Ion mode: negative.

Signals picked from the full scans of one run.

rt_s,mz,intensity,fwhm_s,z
894,708.469,9.1e0,4,-
895,485.294,2.4e1,7,-
895,724.538,7.1e0,4,-
895,422.215,5.1e0,4,-
896,316.763,8.0e0,6,-
896,492.109,5.1e0,4,-
896,465.306,1.3e1,7,-
896,160.839,9.1e0,4,-
896,189.855,8.4e0,6,-
897,125.931,2.3e1,4,-
897,191.856,8.1e0,4,-
898,216.853,2.1e1,8,-
899,805.481,2.0e1,4,-
899,128.929,8.1e0,5,-
900,421.229,2.1e1,12,-
900,168.836,1.3e1,4,-
900,234.824,1.7e1,4,-
901,451.349,9.7e0,3,-
902,112.984,2.8e1,5,-
902,189.860,9.4e0,3,-
902,465.332,1.7e1,5,-
902,925.226,1.4e1,4,-
902,137.005,8.1e0,3,-
903,457.793,9.1e0,7,-
903,339.190,1.0e1,4,-
903,183.857,8.5e0,14,-
904,208.820,1.8e1,5,-
904,102.942,1.5e1,5,-
904,126.931,1.4e1,4,-
905,210.823,1.6e1,5,-
905,299.777,1.9e1,9,-
905,310.746,1.3e1,4,-
906,104.931,5.1e0,4,-
906,713.175,1.9e1,3,-
906,135.896,1.5e1,6,-
906,743.482,8.1e0,4,-
907,276.783,1.7e1,5,-
907,184.863,1.4e1,4,-
908,208.827,2.1e1,5,-
908,176.860,1.4e1,4,-
908,217.850,1.2e1,3,-
908,697.505,1.1e1,6,-
908,465.342,9.9e0,5,-
908,708.451,1.4e1,3,-
910,101.931,3.7e1,17,-
910,485.278,2.8e1,5,-
910,705.454,2.4e1,6,-
910,170.832,1.1e1,5,-
910,376.706,1.0e1,6,-
910,132.868,8.1e0,4,-
911,114.935,3.4e1,22,-
911,326.184,1.2e1,5,-
911,112.987,2.1e1,5,-
911,169.881,1.0e1,4,-
911,160.921,9.2e0,4,-
912,208.825,1.6e1,7,-
913,112.983,3.1e1,5,-
913,113.923,2.8e1,3,-
913,184.862,2.0e1,11,-
913,421.228,1.9e1,13,-
913,118.901,1.7e1,4,-
913,172.867,7.9e0,5,-
914,707.466,3.3e1,16,-
914,234.821,1.8e1,6,-
914,465.324,1.7e1,4,-
914,299.780,1.9e1,3,-
914,390.705,1.6e1,3,-
914,706.459,1.1e1,3,-
915,406.269,3.3e1,17,-
915,118.927,3.3e1,17,-
915,546.644,9.1e0,5,-
915,210.820,2.0e1,5,-
915,217.853,2.0e1,6,-
915,585.353,9.6e0,6,-
916,169.878,2.0e1,3,-
916,272.791,2.0e1,11,-
917,293.181,3.5e1,3,-
917,123.900,1.3e1,6,-
917,283.782,2.2e1,6,-
917,711.469,1.2e1,4,-
917,343.716,8.1e0,5,-
918,201.856,2.3e1,4,-
918,263.168,1.5e1,7,-
918,102.939,2.0e1,4,-
918,926.250,1.2e1,5,-
919,278.783,1.0e1,6,-
919,708.471,1.9e1,8,-
919,290.785,1.7e1,11,-
919,172.873,1.2e1,4,-
919,451.311,1.1e1,6,-
919,818.422,8.1e0,5,-
920,395.263,2.0e1,6,-
920,274.790,3.7e1,21,-
920,485.274,3.3e1,6,-
920,112.985,2.6e1,5,-
921,358.722,1.1e1,4,-
921,208.826,2.1e1,8,-
921,458.320,1.1e1,7,-
922,234.811,1.9e1,7,-
922,372.714,1.2e1,4,-
922,102.932,1.7e1,7,-
922,145.924,1.0e1,6,-
923,376.709,1.6e1,8,-
923,167.868,7.6e0,4,-
923,490.630,4.4e0,5,-
924,112.982,3.4e1,7,-
924,114.938,3.2e1,6,-
924,169.873,1.6e1,6,-
924,197.854,1.4e1,6,-
924,135.900,1.0e1,7,-
924,113.926,3.5e1,17,-
924,925.251,1.8e1,3,-
925,457.313,2.9e1,6,-
925,395.254,1.7e1,6,-
925,123.905,1.0e1,3,-
926,172.860,1.1e1,3,-
926,692.527,1.0e1,3,-
926,791.489,9.1e0,5,-
926,485.281,2.9e1,3,-
926,408.672,1.0e1,3,-
927,217.855,1.7e1,4,-
927,926.238,1.4e1,6,-
927,714.190,1.3e1,4,-
927,101.931,3.4e1,9,-
927,383.706,9.8e0,4,-
927,425.109,9.0e0,5,-
928,585.373,2.3e1,8,-
928,465.344,1.5e1,4,-
928,214.861,1.6e1,7,-
928,637.136,1.1e1,8,-
929,184.863,2.4e1,8,-
930,743.441,1.2e1,3,-
930,136.891,3.6e1,2,-
930,406.268,3.4e1,6,-
930,201.855,3.0e1,4,-
930,407.266,2.1e1,6,-
930,197.861,1.9e1,3,-
930,306.750,1.3e1,5,-
930,275.790,1.3e1,6,-
930,132.871,8.6e0,5,-
931,485.285,3.0e1,4,-
931,118.929,2.7e1,6,-
931,707.459,2.3e1,4,-
931,208.828,2.0e1,5,-
931,210.822,1.7e1,4,-
931,263.166,1.4e1,4,-
931,141.933,6.7e0,3,-
932,451.308,1.1e1,4,-
933,308.750,2.3e1,8,-
933,135.898,1.3e1,7,-
933,217.852,1.6e1,5,-
933,190.852,1.3e1,6,-
934,627.441,3.2e1,3,-
934,202.854,1.2e1,6,-
935,201.856,2.9e1,4,-
935,707.469,2.9e1,3,-
936,201.859,3.2e1,4,-
936,425.257,1.3e1,4,-
936,713.181,2.6e1,9,-
936,208.823,2.3e1,8,-
936,283.788,1.6e1,7,-
937,425.102,6.1e0,4,-
938,465.334,1.5e1,3,-
939,485.278,2.9e1,15,-
939,135.895,1.4e1,7,-
939,185.864,1.4e1,5,-
939,138.892,6.1e0,7,-
939,274.789,3.5e1,7,-
939,222.841,1.0e1,5,-
939,178.845,7.4e0,3,-
940,174.863,3.0e1,16,-
940,102.937,1.8e1,11,-
940,141.925,1.4e1,8,-
941,217.853,2.0e1,4,-
941,213.870,6.1e0,3,-
942,114.937,3.2e1,9,-
942,925.222,2.3e1,6,-
942,197.856,1.6e1,4,-
943,325.180,3.6e1,7,-
943,183.859,1.5e1,5,-
943,407.260,1.3e1,5,-
943,451.322,1.5e1,6,-
943,806.615,1.0e1,6,-
943,145.924,9.1e0,9,-
944,208.826,2.3e1,4,-
944,494.120,1.1e1,3,-
944,287.772,1.1e1,7,-
945,172.866,1.3e1,4,-
945,406.274,3.1e1,8,-
945,234.823,2.7e1,5,-
945,653.507,7.1e0,4,-
946,707.472,2.4e1,5,-
946,123.902,7.1e0,5,-
946,184.864,2.6e1,12,-
946,308.752,2.6e1,5,-
946,714.191,2.1e1,12,-
946,210.819,1.4e1,5,-
946,290.787,1.3e1,5,-
946,708.453,1.0e1,5,-
947,374.709,1.5e1,3,-
947,145.928,9.1e0,5,-
947,408.667,8.1e0,3,-
948,118.927,2.6e1,12,-
948,705.443,1.7e1,8,-
948,169.878,1.7e1,5,-
948,126.934,1.4e1,3,-
949,272.791,1.7e1,3,-
949,494.092,1.5e1,3,-
949,805.615,2.3e1,7,-
950,359.152,1.0e1,3,-
950,356.163,2.5e1,8,-
950,486.283,1.1e1,8,-
950,523.337,8.1e0,3,-
950,109.937,6.3e0,7,-
951,409.272,2.8e1,6,-
951,198.860,2.3e1,9,-
951,374.714,1.6e1,3,-
952,713.179,2.4e1,11,-
952,274.783,2.3e1,5,-
952,376.702,1.0e1,3,-
952,236.815,1.9e1,4,-
953,699.515,1.4e1,5,-
954,174.867,2.1e1,5,-
954,197.855,1.6e1,7,-
955,708.461,9.1e0,3,-
955,300.784,1.3e1,4,-
956,145.927,9.1e0,2,-
956,486.291,8.3e0,4,-
956,174.863,2.0e1,4,-
957,707.458,2.4e1,7,-
957,495.349,1.1e1,5,-
957,141.933,7.4e0,3,-
957,201.858,3.5e1,10,-
958,453.342,3.3e1,3,-
958,234.822,3.1e1,11,-
958,198.863,1.9e1,23,-
959,499.366,2.1e1,5,-
960,274.794,1.8e1,4,-
960,451.329,2.0e1,12,-
961,217.855,1.5e1,6,-
961,681.499,1.0e1,5,-
962,197.856,1.5e1,5,-
962,713.181,2.7e1,7,-
962,325.183,2.6e1,7,-
963,234.819,3.4e1,12,-
963,218.831,2.3e1,4,-
963,468.325,2.2e1,4,-
963,495.343,1.3e1,5,-
964,655.498,3.0e1,3,-
964,222.833,8.1e0,5,-
964,469.310,8.1e0,5,-
964,202.859,1.7e1,5,-
964,425.361,1.7e1,6,-
965,216.851,3.5e1,7,-
965,197.854,1.9e1,7,-
965,457.134,7.1e0,4,-
966,926.220,1.9e1,5,-
966,183.855,1.8e1,12,-
966,306.748,1.3e1,4,-
966,789.171,8.5e0,5,-
966,114.937,2.3e1,3,-
966,263.161,2.1e1,7,-
966,806.631,1.6e1,5,-
967,195.812,1.4e1,8,-
967,466.329,6.1e0,4,-
968,201.856,3.6e1,6,-
968,685.522,2.4e1,6,-
968,202.855,1.0e1,5,-
968,265.149,8.1e0,4,-
968,653.468,6.1e0,3,-
969,208.834,1.3e1,4,-
969,267.788,1.1e1,5,-
969,407.268,1.6e1,5,-
970,162.837,1.9e1,6,-
970,114.934,1.7e1,6,-
970,926.229,1.5e1,4,-
970,123.901,8.1e0,9,-
971,805.612,2.9e1,4,-
971,641.412,2.1e1,3,-
971,667.511,1.2e1,8,-
971,169.870,1.1e1,6,-
971,486.286,1.0e1,5,-
971,141.923,8.8e0,4,-
971,184.864,2.7e1,13,-
971,160.841,1.5e1,13,-
971,353.208,7.4e0,4,-
971,390.690,6.1e0,4,-
972,465.333,2.3e1,6,-
972,1001.244,1.1e1,5,-
972,903.663,9.1e0,3,-
972,708.463,9.1e0,4,-
973,126.932,9.1e0,7,-
973,145.927,1.2e1,7,-
974,789.205,1.0e1,3,-
974,482.331,1.6e1,3,-
974,709.567,1.3e1,5,-
974,714.176,1.3e1,4,-
975,144.925,3.1e1,6,-
975,135.894,1.6e1,9,-
975,216.852,2.3e1,7,-
975,806.647,2.0e1,4,-
975,613.396,8.9e0,5,-
975,316.786,8.1e0,4,-
975,903.655,5.1e0,4,-
976,669.533,1.1e1,5,-
976,293.180,3.5e1,12,-
976,925.223,2.5e1,4,-
976,686.502,1.9e1,6,-
976,141.926,9.1e0,5,-
976,368.978,6.1e0,5,-
977,218.828,2.6e1,9,-
977,713.171,2.4e1,12,-
977,102.950,1.1e1,3,-
977,123.899,7.1e0,4,-
978,451.328,2.7e1,3,-
978,395.268,1.0e1,3,-
978,160.842,2.2e1,3,-
978,901.667,2.1e1,11,-
978,845.596,1.1e1,6,-
978,243.791,7.1e0,5,-
979,453.342,3.0e1,3,-
979,485.280,2.4e1,6,-
979,627.431,1.7e1,4,-
979,459.324,1.7e1,3,-
979,160.844,2.3e1,9,-
979,465.330,2.2e1,6,-
979,543.439,1.0e1,4,-
980,263.169,2.4e1,6,-
980,667.250,8.1e0,5,-
980,126.929,5.7e0,3,-
980,707.476,1.4e1,5,-
980,668.242,9.1e0,4,-
981,638.253,3.2e1,4,-
981,636.251,2.6e1,4,-
981,197.806,2.5e1,5,-
981,685.223,1.9e1,5,-
981,155.866,6.1e0,4,-
981,887.676,1.3e1,5,-
982,802.414,2.1e1,6,1
983,465.344,2.2e1,3,-
983,153.870,9.1e0,4,-
984,909.537,2.8e1,4,-
984,1025.488,1.9e1,4,-
984,901.645,2.9e1,5,-
984,481.328,2.4e1,9,-
984,1007.469,1.7e1,4,-
985,902.667,2.2e1,7,-
985,197.805,2.1e1,2,-
985,135.899,1.2e1,3,-
986,198.859,1.3e1,3,-
987,256.106,8.1e0,4,-
987,406.270,3.3e1,11,-
987,465.335,2.3e1,5,-
987,114.939,1.6e1,3,-
987,283.780,9.9e0,3,-
987,796.587,6.5e0,6,-
988,234.820,3.6e1,7,-
988,202.862,1.2e1,3,-
988,118.903,1.1e1,7,-
988,901.683,3.2e1,5,-
988,293.175,2.3e1,5,-
988,585.367,9.1e0,8,-
988,126.929,9.1e0,5,-
989,184.865,3.1e1,8,-
989,903.661,1.5e1,6,-
989,741.426,6.1e0,5,-
990,711.486,3.0e1,4,-
990,684.504,2.6e1,5,-
990,118.926,1.4e1,8,-
990,195.815,2.4e1,9,-
990,218.823,2.0e1,8,-
991,201.853,3.2e1,5,-
991,485.285,2.5e1,9,-
991,162.840,2.4e1,14,-
991,199.804,1.5e1,8,-
991,695.545,1.4e1,7,-
991,714.467,2.2e1,3,-
991,123.904,1.6e1,3,-
991,178.841,1.3e1,5,-
991,220.827,1.0e1,8,-
992,201.857,3.0e1,8,-
992,120.995,2.2e1,5,-
992,691.537,1.8e1,3,-
992,715.487,1.1e1,4,-
992,668.510,9.6e0,4,-
993,713.486,3.5e1,5,-
993,197.812,3.2e1,9,-
993,160.839,2.0e1,9,-
993,667.499,1.3e1,7,-
993,325.180,2.5e1,6,-
993,160.846,1.9e1,5,-
993,637.140,1.5e1,8,-
993,339.198,1.1e1,6,-
994,902.692,2.2e1,5,-
994,509.333,1.3e1,3,-
994,135.895,1.4e1,3,-
994,199.801,1.0e1,5,-
994,425.098,8.1e0,5,-
994,126.931,5.1e0,3,-
995,779.444,2.4e1,3,-
